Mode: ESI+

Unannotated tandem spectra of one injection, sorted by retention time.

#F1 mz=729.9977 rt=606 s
667.6960 3
685.3507 4
685.4349 100
686.3486 3
686.4401 72
687.4365 25
688.4287 3
726.8410 4
729.9971 9

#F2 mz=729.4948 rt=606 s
123.0458 6
309.2767 5
374.9106 3
487.3224 4
685.4354 100
686.4436 68
686.5245 3
687.4419 13
688.4449 4
696.4889 3
706.1298 3
707.1428 3
725.4908 4
725.8289 18
726.1650 9
729.4941 18

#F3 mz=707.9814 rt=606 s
117.0888 8
175.1340 5
206.1303 4
221.0886 5
235.1521 4
306.2092 4
345.2253 3
378.9493 4
383.1324 4
395.2430 4
438.7786 5
458.6877 4
495.2867 5
503.8148 3
539.3096 4
660.4083 6
664.9640 5
690.3930 4
704.5304 5
704.9885 4
705.1006 4
705.1680 6
705.4935 7
705.8093 5
705.9531 4
706.1459 100
706.3078 5
707.9742 21

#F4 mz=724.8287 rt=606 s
439.1996 11
495.2740 4
551.3235 3
551.3793 3
663.4510 12
664.4636 6
685.4351 100
686.4427 38
687.4280 6
687.4665 4
724.8235 16

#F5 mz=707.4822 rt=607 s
173.0754 11
185.1198 14
190.9019 19
228.8120 16
237.8127 13
244.1674 11
255.1561 11
258.1592 15
273.1794 13
291.8272 12
325.2270 14
327.0823 11
379.2320 12
409.7620 19
413.9315 12
467.8120 21
537.2722 11
553.8713 18
583.9591 14
611.4113 15
670.4533 11
695.4631 17
704.6516 16
705.0070 15
705.1803 14
705.4940 31
705.7924 11
707.4836 100

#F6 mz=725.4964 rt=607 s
217.0948 5
331.1575 4
336.2243 4
363.9099 6
439.1946 5
446.3062 5
495.2835 4
501.0069 5
523.8309 5
525.3522 6
551.3296 7
599.3704 4
607.3997 7
608.3883 4
641.3793 5
655.3036 4
663.4536 16
664.4675 6
685.4364 100
686.4394 40
687.4482 22
694.9700 4
696.5193 6
706.4949 7
707.0804 5
718.5050 4
723.4771 7
725.4942 51

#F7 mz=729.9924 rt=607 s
90.9753 6
160.0800 6
173.0809 8
208.1376 8
251.0837 6
253.1315 5
262.1419 6
309.3119 6
310.2868 8
341.1466 6
342.0906 8
351.1840 6
445.2683 5
546.4100 6
571.3386 5
684.4576 7
685.4332 100
685.5020 14
685.9093 10
686.4375 97
687.4401 34
706.1411 5
726.1581 19
726.4919 7
727.4575 9
727.5312 14
728.2867 7
729.9991 35

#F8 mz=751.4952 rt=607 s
87.0567 7
135.9286 6
163.0988 10
174.9564 11
217.0158 10
264.0295 8
309.2730 8
337.9610 8
375.1485 10
389.2503 11
415.9511 7
423.2055 6
425.2301 7
481.9480 7
651.7802 7
661.4435 6
663.8269 7
670.4523 10
711.7956 11
717.5231 12
725.1652 14
725.9778 8
726.1711 8
747.5959 7
748.5375 11
749.5056 41
749.8325 22
751.5049 100

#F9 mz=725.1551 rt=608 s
99.0883 6
179.0676 8
269.2250 4
305.1965 5
379.2473 4
393.2135 6
394.9753 4
431.9855 5
495.2743 4
525.3630 5
525.8890 5
571.0353 5
607.4364 7
663.4630 11
685.4343 100
686.2929 5
686.4422 51
687.4515 8
688.4841 5
699.4768 4
701.7640 10
706.8488 6
707.1801 6
718.9962 6
723.1655 5
723.4814 5
723.5905 4
725.1633 42

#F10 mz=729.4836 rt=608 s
126.0237 8
198.0990 6
215.0141 5
217.0974 7
309.1187 7
327.1489 7
333.0943 5
430.0555 6
463.2695 9
504.8372 6
518.0029 11
685.1881 6
685.4384 100
686.4406 81
687.4472 18
690.9453 6
706.1525 7
706.4806 12
707.4747 8
719.5041 6
722.3787 8
725.4965 26
725.8290 49
726.1620 29
726.4970 30
727.2568 7
727.5076 11
729.4916 59

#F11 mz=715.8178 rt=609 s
101.0598 6
115.0763 13
156.0934 6
181.1252 7
214.1308 7
227.8120 14
247.1624 9
247.8304 8
264.1912 6
267.1595 7
272.1800 7
286.1841 6
295.8535 8
309.2886 7
325.8889 6
335.2183 6
349.2551 7
349.7788 6
363.2479 6
371.2435 10
380.2538 9
429.4663 6
582.8910 12
631.4225 10
641.4670 7
681.0873 7
713.5333 9
715.8145 100

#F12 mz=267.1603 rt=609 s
155.1289 8
166.9603 6
173.0913 7
183.0068 9
188.1021 7
247.8779 7
249.1469 15
265.1493 8
267.1568 100

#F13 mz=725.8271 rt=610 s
117.9612 6
203.1095 8
215.1412 7
266.8352 7
267.1627 13
313.0586 8
325.1626 6
379.1710 10
438.7947 8
439.2031 9
445.2614 7
495.2505 9
503.3235 7
551.3257 12
554.1217 7
603.9084 7
641.4396 9
663.4471 17
664.4528 15
685.4376 70
686.4412 62
687.4272 17
698.4705 7
723.4936 7
723.5392 9
724.1806 8
724.2984 6
725.8262 100

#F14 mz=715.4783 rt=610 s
166.1259 8
175.1224 7
185.1116 9
227.8060 9
244.1671 9
260.0104 8
268.1153 7
295.8573 7
301.2013 9
309.1705 9
310.3499 7
321.9527 8
326.8828 7
339.1410 7
383.1690 7
389.2571 7
401.2292 8
443.2237 7
458.8280 9
467.7934 7
496.3321 8
545.3217 7
554.3582 9
611.8983 11
678.2490 7
689.4694 7
713.8240 7
715.4798 100

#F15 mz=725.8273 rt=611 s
152.9186 4
214.1422 7
228.1453 4
247.8350 5
273.7077 4
329.9847 6
341.7257 4
424.2114 4
551.3411 4
576.3212 4
664.4517 4
665.4602 5
674.3176 5
682.8639 4
685.4352 54
686.4388 27
692.6378 6
694.5189 6
694.9730 4
713.6849 5
718.4962 8
721.8887 4
722.4819 6
723.4972 11
723.6342 5
723.9990 4
724.1769 4
725.8329 100

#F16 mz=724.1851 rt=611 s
117.0908 15
179.0662 13
186.1247 22
191.1803 11
204.9842 11
209.0752 10
227.8094 16
249.1202 12
280.1841 16
297.2123 15
319.2022 15
321.1386 13
341.1635 13
351.2083 15
377.2003 11
384.9399 10
402.2002 15
410.2597 12
437.2383 14
658.0659 17
663.4523 15
666.4823 11
685.4429 100
686.4454 65
687.4435 35
720.5043 11
721.1461 15
722.0107 14

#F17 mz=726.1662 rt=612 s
80.9470 6
107.9693 6
172.9717 7
178.9935 7
185.1150 7
193.1135 7
222.8991 6
247.8300 7
279.0594 7
328.9749 9
420.9193 7
499.1990 8
525.3587 6
554.3862 6
557.2000 8
585.0871 6
663.5011 9
664.4481 7
665.9826 7
685.4299 76
686.4425 35
687.4553 11
691.4741 7
723.1675 10
723.4465 7
723.4811 7
723.5422 7
726.1616 100

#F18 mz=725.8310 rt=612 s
156.9886 3
206.1389 3
273.1809 4
291.1720 4
305.2007 8
305.8696 5
438.2979 3
449.4201 4
583.3869 3
634.9095 4
664.4560 3
681.4249 5
685.3858 5
685.4382 42
686.4362 26
687.4412 7
691.1340 3
706.4651 4
715.0259 4
718.8586 3
721.3167 3
721.6977 4
722.3939 4
722.5361 5
723.6965 3
723.8361 14
724.1711 6
725.8307 100

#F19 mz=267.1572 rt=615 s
95.0854 4
137.0555 4
169.0808 3
171.0409 4
175.1310 3
179.1085 5
184.0259 4
196.0750 4
231.0660 3
249.1510 4
250.1439 4
252.1045 5
267.1556 100

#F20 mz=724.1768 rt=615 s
115.9629 24
153.0561 13
156.9484 13
164.0783 13
204.1559 13
233.1747 15
237.1071 13
251.0202 16
268.1773 16
285.1320 17
302.2136 13
436.1786 24
496.3307 13
571.0572 18
607.4361 12
658.8896 24
682.2006 15
685.4387 100
686.4326 50
718.5057 13
720.5398 13
721.0022 13
721.6013 14
722.4703 20
722.5682 17
724.1828 13

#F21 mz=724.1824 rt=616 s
80.0217 19
186.9965 17
249.1938 18
279.1813 17
280.8246 20
283.1181 27
283.1530 30
329.1910 17
386.2609 19
387.2439 18
409.2715 17
414.2337 20
417.1033 20
461.2876 18
496.3257 30
525.3150 17
619.3986 20
621.4113 37
673.2448 22
677.7986 18
679.4539 26
684.3211 21
685.4328 100
686.4396 58
687.5377 22
720.8330 18
721.5145 35
724.1826 35

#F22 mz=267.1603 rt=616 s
209.1206 100
223.0262 94
249.1479 89

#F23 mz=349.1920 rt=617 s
126.9857 97
133.9767 78
175.0822 75
179.1103 63
221.1174 100
231.0934 87
263.1078 56
281.1239 56
288.0670 56
300.9373 75
310.9708 56
326.8201 53
333.1422 50
347.1141 56
347.1763 56
347.2176 53

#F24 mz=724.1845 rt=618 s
132.9853 29
189.1109 28
215.1424 40
226.9577 31
232.0225 43
240.9201 31
285.1267 26
344.1024 30
344.8929 32
353.2009 28
369.3419 33
415.1729 38
423.9456 28
459.7718 27
525.3530 30
561.1763 27
600.8066 31
685.4398 100
691.8926 26
710.9870 38
720.9817 31
721.4886 64
721.5539 27
722.2788 31
722.4442 27

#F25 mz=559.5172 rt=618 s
216.9108 7
223.0863 8
235.1251 8
246.9916 7
279.1620 7
323.1734 8
326.0185 9
330.8289 6
342.7690 6
352.1391 9
353.1968 8
357.2990 9
369.1848 7
383.1507 6
391.2061 6
397.1087 10
426.1990 6
429.1145 6
441.3380 8
445.2476 10
450.9958 7
474.0386 8
518.9479 6
539.2839 6
557.2598 15
557.3005 9
557.3591 6
559.5187 100

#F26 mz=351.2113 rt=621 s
126.0989 8
128.0006 6
172.0272 6
176.0015 7
251.1242 4
263.1239 5
267.1509 4
292.0334 9
292.1587 5
293.1083 6
293.1707 4
303.1884 7
306.2032 4
308.0547 6
331.1772 5
332.1729 6
349.1832 100
349.2739 5
351.2140 77

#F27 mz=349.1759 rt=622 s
115.0742 32
161.0606 38
162.9607 34
205.1432 45
210.9601 25
236.1003 37
275.1199 26
281.0210 32
281.1891 46
291.1605 40
302.1011 37
309.9903 35
329.1457 29
347.1822 100
347.2223 58

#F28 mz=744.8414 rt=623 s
90.9700 5
184.8879 5
185.0551 5
213.1135 6
251.1226 7
269.1375 6
273.1960 6
305.1654 8
305.2017 6
349.1789 7
357.2356 6
377.0107 8
407.2514 5
412.2232 6
443.2117 7
466.2971 7
466.8547 6
590.7148 7
678.0151 5
679.4660 6
721.4863 6
725.5142 6
725.8307 22
730.2927 6
741.4802 9
743.0275 7
743.1860 10
744.8383 100

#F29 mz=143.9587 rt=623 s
87.0902 5
98.0586 6
101.1009 6
115.9696 5
116.9719 4
121.9662 100
122.0356 6
126.9664 3
131.9621 46
132.9633 5
133.9761 4

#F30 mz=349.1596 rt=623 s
89.0612 40
124.0829 73
149.9806 33
179.0551 36
209.0774 49
223.1382 55
237.1115 31
260.1057 47
261.1079 44
293.0984 44
303.2292 36
311.0999 49
313.8870 31
332.7238 29
333.2021 69
347.1377 40
347.1746 100
347.2098 49
